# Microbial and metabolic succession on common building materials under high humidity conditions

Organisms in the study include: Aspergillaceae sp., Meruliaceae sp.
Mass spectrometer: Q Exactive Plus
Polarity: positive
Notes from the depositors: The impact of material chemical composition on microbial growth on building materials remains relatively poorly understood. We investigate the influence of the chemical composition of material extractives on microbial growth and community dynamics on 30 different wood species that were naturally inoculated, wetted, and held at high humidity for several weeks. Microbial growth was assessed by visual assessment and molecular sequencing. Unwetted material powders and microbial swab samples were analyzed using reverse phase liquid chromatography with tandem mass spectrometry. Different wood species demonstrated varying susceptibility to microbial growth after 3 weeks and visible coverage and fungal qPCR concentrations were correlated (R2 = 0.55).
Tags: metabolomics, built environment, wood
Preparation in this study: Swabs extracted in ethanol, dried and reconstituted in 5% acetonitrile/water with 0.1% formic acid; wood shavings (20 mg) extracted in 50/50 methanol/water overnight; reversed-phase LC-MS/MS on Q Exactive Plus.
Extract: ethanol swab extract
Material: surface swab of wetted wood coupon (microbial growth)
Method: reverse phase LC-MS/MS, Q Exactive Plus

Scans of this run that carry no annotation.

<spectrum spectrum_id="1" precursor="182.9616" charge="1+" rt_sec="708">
<mz>69.045 75.026 98.961 99.969 117.979 143.063 167.100 168.102 169.079</mz>
<relInt>31 35 6 10 5 64 100 5 9</relInt>
</spectrum>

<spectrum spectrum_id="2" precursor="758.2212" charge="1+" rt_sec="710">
<mz>73.047 149.045 221.084 225.043 239.095 281.051 282.052 299.061 341.017 359.025 415.036 580.562</mz>
<relInt>50 77 64 13 8 100 14 60 55 8 8 7</relInt>
</spectrum>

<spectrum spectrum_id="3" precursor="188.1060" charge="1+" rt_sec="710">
<mz>69.045 75.026 77.022 93.036 95.032 106.904 109.101 124.123 125.029 145.059 146.061 147.931 173.084 188.108</mz>
<relInt>100 42 8 4 4 15 4 3 4 25 4 6 16 16</relInt>
</spectrum>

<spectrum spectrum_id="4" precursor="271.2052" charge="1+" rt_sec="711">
<mz>54.046 57.070 137.060 217.843 230.211 231.215 271.205</mz>
<relInt>4 4 18 4 100 5 20</relInt>
</spectrum>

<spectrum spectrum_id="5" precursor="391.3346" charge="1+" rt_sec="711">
<mz>71.085 74.097 75.026 75.894 93.037 117.073 143.127 149.023 150.027 286.219 304.229 324.724</mz>
<relInt>4 3 100 3 6 22 4 96 4 40 16 4</relInt>
</spectrum>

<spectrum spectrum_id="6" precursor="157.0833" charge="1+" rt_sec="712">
<mz>53.931 68.937 74.937 75.026 102.091 115.964 157.083</mz>
<relInt>3 3 4 4 4 25 100</relInt>
</spectrum>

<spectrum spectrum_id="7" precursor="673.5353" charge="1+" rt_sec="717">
<mz>75.026 76.025 89.042 93.036 117.073 286.219 304.229 328.266</mz>
<relInt>100 2 3 6 31 19 9 9</relInt>
</spectrum>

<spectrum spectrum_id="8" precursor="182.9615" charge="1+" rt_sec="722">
<mz>69.045 75.026 93.037 99.969 117.980 143.063 167.100 169.079</mz>
<relInt>27 24 2 7 3 54 100 11</relInt>
</spectrum>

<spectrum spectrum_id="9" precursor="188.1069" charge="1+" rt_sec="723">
<mz>63.913 69.045 75.026 106.904 122.154 145.059 147.931 173.084 188.106</mz>
<relInt>5 100 38 10 5 31 10 8 11</relInt>
</spectrum>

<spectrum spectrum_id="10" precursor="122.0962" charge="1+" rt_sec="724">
<mz>51.640 57.479 58.153 63.935 65.741 79.838 82.299 92.657 92.950 99.682 122.096</mz>
<relInt>1 2 2 2 2 2 2 3 2 2 100</relInt>
</spectrum>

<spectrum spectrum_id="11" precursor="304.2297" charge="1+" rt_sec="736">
<mz>75.026 242.231 286.219 287.221 304.230</mz>
<relInt>20 7 100 14 45</relInt>
</spectrum>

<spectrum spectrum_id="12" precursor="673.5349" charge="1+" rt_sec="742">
<mz>75.026 93.037 117.073 286.219 304.229 328.265</mz>
<relInt>100 7 28 20 9 9</relInt>
</spectrum>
